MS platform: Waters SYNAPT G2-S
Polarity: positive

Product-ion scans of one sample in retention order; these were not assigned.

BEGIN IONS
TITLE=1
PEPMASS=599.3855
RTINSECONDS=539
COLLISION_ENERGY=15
598.0405 1
598.3743 2
599.3858 100
END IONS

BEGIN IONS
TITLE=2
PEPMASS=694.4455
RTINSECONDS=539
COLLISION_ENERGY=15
694.0893 1
694.4454 100
694.7658 1
END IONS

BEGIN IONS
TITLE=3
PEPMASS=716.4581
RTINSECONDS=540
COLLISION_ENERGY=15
577.5198 1
716.4584 100
END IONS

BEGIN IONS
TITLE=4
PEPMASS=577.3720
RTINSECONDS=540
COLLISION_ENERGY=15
577.3726 100
END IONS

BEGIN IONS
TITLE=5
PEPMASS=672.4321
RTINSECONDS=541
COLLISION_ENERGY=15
671.4204 1
672.4333 100
END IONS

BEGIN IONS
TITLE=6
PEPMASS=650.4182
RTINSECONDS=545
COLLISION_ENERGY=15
649.4061 1
650.0704 1
650.4182 100
650.7324 1
650.7497 1
END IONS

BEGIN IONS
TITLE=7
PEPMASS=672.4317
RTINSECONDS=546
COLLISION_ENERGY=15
671.4146 1
672.0208 1
672.4318 100
672.6658 1
END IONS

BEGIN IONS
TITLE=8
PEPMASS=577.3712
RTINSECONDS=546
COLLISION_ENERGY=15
89.0593 1
563.3486 1
577.3711 100
END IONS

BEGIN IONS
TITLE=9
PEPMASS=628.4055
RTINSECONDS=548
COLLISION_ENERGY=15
628.4052 100
END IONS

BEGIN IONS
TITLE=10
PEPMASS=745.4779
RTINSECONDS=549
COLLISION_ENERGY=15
86.0959 1
147.1015 1
184.0734 4
603.5148 1
603.5380 2
604.5308 1
621.4815 2
622.4886 1
743.7900 1
745.4776 100
END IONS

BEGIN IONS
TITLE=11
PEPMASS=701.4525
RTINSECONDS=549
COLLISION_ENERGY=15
184.0735 4
701.4524 100
END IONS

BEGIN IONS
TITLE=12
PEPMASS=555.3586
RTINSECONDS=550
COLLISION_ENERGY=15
199.0939 1
525.2688 1
534.9901 1
550.1915 1
550.3475 1
553.6879 1
555.3584 100
END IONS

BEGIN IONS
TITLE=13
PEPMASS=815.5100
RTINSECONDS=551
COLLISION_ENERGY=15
184.0739 1
729.4001 1
815.5107 100
END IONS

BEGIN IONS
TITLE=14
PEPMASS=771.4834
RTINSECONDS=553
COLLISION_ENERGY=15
685.3737 1
771.4847 100
END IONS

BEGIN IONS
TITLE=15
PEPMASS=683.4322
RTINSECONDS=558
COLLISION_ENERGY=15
597.3235 1
683.4320 100
END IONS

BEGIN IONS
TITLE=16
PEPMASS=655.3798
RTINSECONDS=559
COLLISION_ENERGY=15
654.4122 1
655.0805 1
655.3802 100
655.7519 1
END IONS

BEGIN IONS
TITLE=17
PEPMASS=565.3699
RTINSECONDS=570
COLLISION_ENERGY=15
111.0424 1
199.0945 2
215.0861 1
287.1468 1
303.1413 1
425.2141 1
465.2434 7
466.2467 2
538.5681 1
565.3697 100
END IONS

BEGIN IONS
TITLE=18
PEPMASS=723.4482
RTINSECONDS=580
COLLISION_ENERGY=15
89.0603 21
133.0852 7
149.0962 8
199.0951 6
292.1738 5
359.2062 5
373.2086 19
374.2168 10
455.1967 9
510.3138 7
522.3204 8
533.3321 7
567.3189 10
623.3813 14
623.3940 7
624.3925 8
628.1014 7
637.3887 5
644.3875 7
665.4249 9
679.4482 5
697.4317 7
698.7576 6
699.9389 7
701.3339 5
706.2905 5
708.7853 5
712.2915 8
712.6105 11
714.7739 7
716.4341 6
720.7509 5
723.4493 100
END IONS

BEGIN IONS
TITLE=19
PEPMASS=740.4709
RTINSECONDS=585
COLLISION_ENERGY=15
86.0964 35
87.0442 32
89.0609 100
184.0739 95
199.0954 35
340.1931 58
373.2218 54
413.2386 39
463.2835 32
519.3255 35
533.3227 32
545.5029 35
610.9627 38
640.4102 36
645.3705 31
661.7458 34
666.6028 32
668.2214 45
695.0955 30
695.4388 31
699.0369 32
703.4254 34
717.3383 34
721.6545 34
723.9480 39
727.0472 39
729.2692 36
730.1577 33
731.0214 34
738.7170 50
738.9528 47
END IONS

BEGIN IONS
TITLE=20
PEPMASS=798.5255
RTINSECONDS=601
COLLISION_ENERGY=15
86.0975 9
184.0736 56
439.2678 6
520.2885 9
529.5560 9
569.1792 7
576.5089 16
591.3732 6
614.4671 6
615.4614 8
625.9897 7
631.8906 7
692.4728 8
695.9414 7
710.6475 6
735.4292 7
737.4579 19
738.4520 100
739.4432 19
739.4579 31
740.4500 11
740.4623 10
772.2462 7
785.2919 7
796.5157 10
796.7610 13
796.9985 8
798.5211 70
798.5359 39
END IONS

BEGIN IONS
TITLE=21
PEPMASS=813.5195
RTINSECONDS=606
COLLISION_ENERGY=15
89.0602 4
133.0850 3
184.0737 100
467.2811 6
475.9535 3
506.3125 3
533.0987 3
541.8390 3
584.3510 5
585.3581 6
592.3487 4
597.4783 4
620.7233 3
713.1183 3
721.4779 3
729.3945 3
758.2277 3
768.4779 3
771.8628 3
780.5460 5
780.5653 3
790.9911 3
796.1875 5
796.2384 3
807.8519 5
811.5172 4
812.0012 4
813.5146 12
813.5307 7
END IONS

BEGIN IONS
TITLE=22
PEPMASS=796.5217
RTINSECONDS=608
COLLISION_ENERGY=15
162.9558 4
184.0733 7
488.1661 2
541.3401 1
563.8344 1
575.4943 4
576.4992 2
578.6901 2
613.4558 2
613.4700 3
614.4551 2
664.6549 1
669.4110 2
679.2412 1
690.4272 2
716.4712 1
720.1755 1
724.4392 1
737.4482 66
738.4504 28
739.4525 10
739.4725 3
740.4540 2
758.9618 1
778.9955 2
780.5429 1
782.9896 2
783.0035 1
783.2181 2
788.8340 2
796.5204 100
END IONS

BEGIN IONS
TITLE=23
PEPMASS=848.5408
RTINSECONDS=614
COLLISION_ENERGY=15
89.0596 10
133.0890 9
177.1104 9
287.1841 11
447.2556 8
500.7997 7
517.3349 6
523.3166 7
563.0098 7
575.4998 13
577.7576 7
597.4812 56
612.5373 9
660.0806 12
665.4495 6
699.8508 7
721.4720 24
721.4882 11
722.4833 9
725.7606 7
744.4468 8
762.4644 8
767.3621 9
780.5455 100
780.5635 32
781.5485 55
781.5659 24
782.5599 26
791.4861 9
819.1584 7
827.4911 8
833.0005 7
845.2097 7
848.5352 64
END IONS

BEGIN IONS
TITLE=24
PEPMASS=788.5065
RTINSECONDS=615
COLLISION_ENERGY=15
86.0974 13
89.0602 4
125.0016 3
184.0739 100
185.0762 10
283.1732 5
401.9121 3
453.7710 3
474.9504 2
482.3009 3
494.9836 3
497.3177 2
540.8402 2
572.3505 3
579.3591 3
593.3511 3
597.4727 3
651.8965 2
666.7471 2
679.7557 2
696.4415 2
712.8003 3
721.4681 4
727.4481 2
756.4749 2
757.2647 2
766.1417 3
766.5973 3
779.0016 3
780.5419 3
780.5573 4
781.2560 3
785.6647 2
786.8432 4
788.5134 3
END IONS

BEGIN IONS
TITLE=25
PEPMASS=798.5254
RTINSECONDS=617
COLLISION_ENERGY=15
86.0970 4
89.0604 2
162.9567 6
184.0725 17
492.2843 3
532.3298 2
554.3589 4
575.5026 4
576.4923 2
576.5098 6
614.3917 3
614.4595 7
628.3818 2
655.7993 3
694.1542 2
718.3353 3
719.1882 2
737.4503 9
738.4516 80
739.4500 62
740.4519 9
740.4642 8
741.4634 6
754.4699 2
761.8307 3
768.7210 2
777.4940 4
781.6490 4
786.5308 4
796.5293 7
798.5281 100
END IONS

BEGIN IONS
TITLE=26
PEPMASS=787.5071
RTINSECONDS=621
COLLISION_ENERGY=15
86.0967 7
89.0596 4
125.0012 6
133.0843 3
184.0735 100
185.0783 5
417.7412 3
466.2983 4
547.3553 3
575.4971 3
597.4932 3
607.7761 6
679.4424 3
713.2656 3
721.4666 5
734.0599 3
737.7120 3
738.4570 3
746.9711 4
750.2023 3
755.4619 3
761.8790 3
770.6765 3
771.4073 5
779.2823 4
780.5390 4
780.5562 8
780.9182 3
781.5589 6
783.7546 3
787.5009 17
END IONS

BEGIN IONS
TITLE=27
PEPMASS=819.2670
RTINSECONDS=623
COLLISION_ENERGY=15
89.0590 20
184.0738 53
199.0938 22
384.2330 22
544.9879 20
591.7217 23
625.0668 25
653.9818 20
673.9030 19
681.7657 19
709.0380 20
718.3409 22
719.4429 24
725.7877 27
756.2650 21
775.4838 21
778.4981 26
781.5105 33
798.0988 39
800.4719 21
800.9913 25
803.0972 19
808.0597 26
808.7505 22
817.3246 23
817.7084 23
817.7199 59
817.7445 39
819.2656 100
END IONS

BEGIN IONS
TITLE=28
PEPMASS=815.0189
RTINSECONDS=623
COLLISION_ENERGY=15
86.0970 7
103.0754 10
184.0747 75
185.0813 13
199.0945 9
212.9561 7
215.1534 7
431.2667 7
432.2761 8
508.8080 9
571.3443 7
595.5642 8
699.1071 7
721.4763 7
722.4645 8
722.4784 10
761.4860 8
775.9634 8
780.5356 7
780.5522 19
781.8289 8
782.5506 6
783.7673 6
788.1439 11
792.8387 8
795.8113 11
803.0814 7
805.7964 8
815.0189 100
END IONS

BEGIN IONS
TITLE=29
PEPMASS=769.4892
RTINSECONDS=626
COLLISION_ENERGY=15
86.0975 20
89.0612 7
124.9988 14
184.0739 100
186.1221 8
583.0176 8
591.3697 7
591.5194 7
597.4833 27
598.4939 9
615.1182 7
640.1492 10
640.3965 6
645.4025 6
695.0931 6
696.4481 7
708.4530 7
710.2498 7
721.4777 13
722.4761 9
729.6374 8
735.6064 7
749.9487 8
752.4474 7
752.9682 6
756.0663 8
757.7874 7
758.4662 9
758.5567 22
758.5695 14
759.0683 6
759.5828 8
763.4643 9
765.0293 6
767.9686 7
769.4818 11
END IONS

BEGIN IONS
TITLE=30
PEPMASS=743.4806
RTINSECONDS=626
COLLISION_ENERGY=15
89.0583 83
117.0885 42
133.0850 43
147.1032 39
358.2155 42
483.2991 48
492.8154 49
499.9771 74
544.3276 42
548.6779 39
548.8624 46
557.6753 57
568.3638 57
582.0239 42
603.5290 57
616.0508 52
650.8049 100
671.1454 62
695.2451 55
697.0505 44
710.1347 39
715.2632 43
723.1390 38
723.6948 55
732.6645 45
735.1171 45
740.2831 57
741.1769 60
741.2607 63
741.6564 55
741.8629 75
743.4739 68
743.4875 48
END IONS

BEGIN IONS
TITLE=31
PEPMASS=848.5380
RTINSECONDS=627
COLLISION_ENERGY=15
489.3142 8
548.8276 6
562.0216 5
575.4899 8
575.5085 5
576.5037 5
597.4853 27
598.4794 11
620.3983 7
630.2012 7
647.2348 5
673.4366 6
721.4749 29
722.4687 11
723.9657 10
757.2882 6
768.7686 12
769.3938 5
780.5487 100
780.5686 17
781.5432 21
781.5566 35
782.5496 10
804.0397 5
812.1105 5
826.2092 5
827.8514 5
829.7870 10
831.9417 7
833.2826 14
835.5052 10
837.7386 6
837.9227 8
846.7491 13
848.5280 17
848.5447 26
END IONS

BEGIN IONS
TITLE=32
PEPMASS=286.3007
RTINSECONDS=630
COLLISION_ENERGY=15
80.0491 21
115.0981 19
157.1405 24
162.0887 21
186.1299 47
199.1247 31
200.1212 24
201.0331 30
214.1222 18
231.1509 19
240.9797 56
241.1311 16
243.1661 15
247.0338 16
249.0254 35
259.8740 18
286.3024 100
END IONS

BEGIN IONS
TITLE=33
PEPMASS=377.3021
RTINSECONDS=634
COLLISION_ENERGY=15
128.0627 6
131.0730 5
132.1386 10
136.0874 8
140.0523 12
160.0859 6
178.1590 11
191.0896 5
198.9617 10
199.1765 7
233.0747 6
251.3156 4
272.8170 4
313.1338 4
321.2390 8
349.1396 7
349.2228 12
377.2965 100
377.3052 56
END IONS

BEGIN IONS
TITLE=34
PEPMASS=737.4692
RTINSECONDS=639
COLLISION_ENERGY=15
89.0603 15
133.0880 13
357.2247 19
402.2489 14
462.0446 16
464.0424 16
484.1051 14
486.2866 13
488.3169 14
568.5938 13
580.6851 24
591.1245 13
605.3923 15
611.3727 21
620.0613 13
643.6605 14
651.8508 15
660.8998 15
668.9329 15
670.7359 18
682.7557 15
692.0198 36
694.4332 15
700.7561 17
711.9361 15
720.9702 15
721.2531 14
724.4606 20
725.1595 15
726.4587 14
726.7835 22
727.6706 20
728.7885 16
735.4174 17
737.4637 100
737.4761 26
END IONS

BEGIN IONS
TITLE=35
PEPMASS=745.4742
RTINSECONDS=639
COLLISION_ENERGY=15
431.2736 17
436.2622 19
436.4740 22
442.8741 17
460.2904 18
531.0759 19
532.6535 19
563.5515 18
609.6204 20
623.5071 23
626.9034 32
627.3878 46
629.8852 24
650.9021 25
662.4020 19
666.0992 30
689.3323 22
704.9914 23
716.9626 22
720.6473 49
725.4375 25
730.7161 33
730.7721 25
733.4470 27
741.9834 33
743.8646 26
745.4641 100
745.4760 51
END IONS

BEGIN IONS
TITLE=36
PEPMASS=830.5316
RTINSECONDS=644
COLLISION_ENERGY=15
89.0621 32
184.0735 100
338.9032 31
399.2577 45
499.9559 36
537.0822 44
544.8303 41
597.6981 42
611.1342 48
649.5067 32
659.6529 73
731.4584 30
786.0041 39
789.4959 55
802.2862 34
802.5151 33
803.1072 33
804.3871 30
807.5750 34
817.7209 58
818.8676 36
819.9019 33
826.4383 30
826.5023 41
830.5435 87
END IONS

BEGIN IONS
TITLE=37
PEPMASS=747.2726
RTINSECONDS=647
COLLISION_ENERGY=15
89.0593 25
143.0897 19
184.0713 20
428.2599 22
519.7213 22
527.3205 19
530.0930 24
538.0061 17
572.1482 18
578.3336 22
600.7031 25
603.0317 18
646.3990 19
651.2914 19
674.7518 18
708.8406 33
709.0466 17
721.1117 21
721.1914 18
736.4424 34
736.7850 19
738.4508 19
745.6054 18
747.2686 100
747.2823 37
END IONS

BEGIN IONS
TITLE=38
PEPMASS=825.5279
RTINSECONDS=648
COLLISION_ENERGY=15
184.0706 12
515.2798 14
563.5621 14
571.6831 14
574.0979 13
579.0113 12
619.4148 14
636.7209 16
660.4258 13
689.7723 16
710.8192 12
715.1558 24
723.7322 12
731.1565 11
772.4694 14
782.1613 12
788.8767 13
795.7115 29
797.5309 15
803.1372 11
806.8933 19
808.3075 18
808.7009 18
809.2971 12
809.5161 11
811.7641 12
811.8831 11
812.0815 15
812.3005 18
825.5282 100
END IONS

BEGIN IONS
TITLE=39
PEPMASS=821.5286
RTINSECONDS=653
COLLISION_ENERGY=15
184.0735 34
186.1241 15
193.1302 23
213.1118 20
371.2169 13
381.9077 12
389.2319 13
389.2551 13
393.2338 16
564.5569 12
622.0297 12
624.0386 13
640.4767 12
656.1178 28
660.1788 17
663.4255 12
663.7546 19
666.4172 13
686.6978 12
704.7769 23
721.6133 13
735.9697 16
756.4571 15
763.4666 81
764.4560 12
765.4884 14
786.4012 35
800.2603 13
805.4969 20
807.5576 17
818.6382 15
821.5237 100
END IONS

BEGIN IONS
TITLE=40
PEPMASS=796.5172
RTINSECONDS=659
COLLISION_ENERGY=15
89.0593 5
184.0725 18
280.1675 5
436.5226 6
488.3213 5
511.5574 4
626.7372 5
663.9301 5
664.5660 6
673.3218 4
673.5110 16
674.1022 4
674.5193 6
737.4536 12
738.4541 8
753.9720 7
762.2853 5
775.2368 6
783.0739 10
787.4926 4
788.4756 4
788.7320 4
791.8777 5
792.3284 8
792.7383 4
793.6606 5
794.6803 8
796.5096 100
END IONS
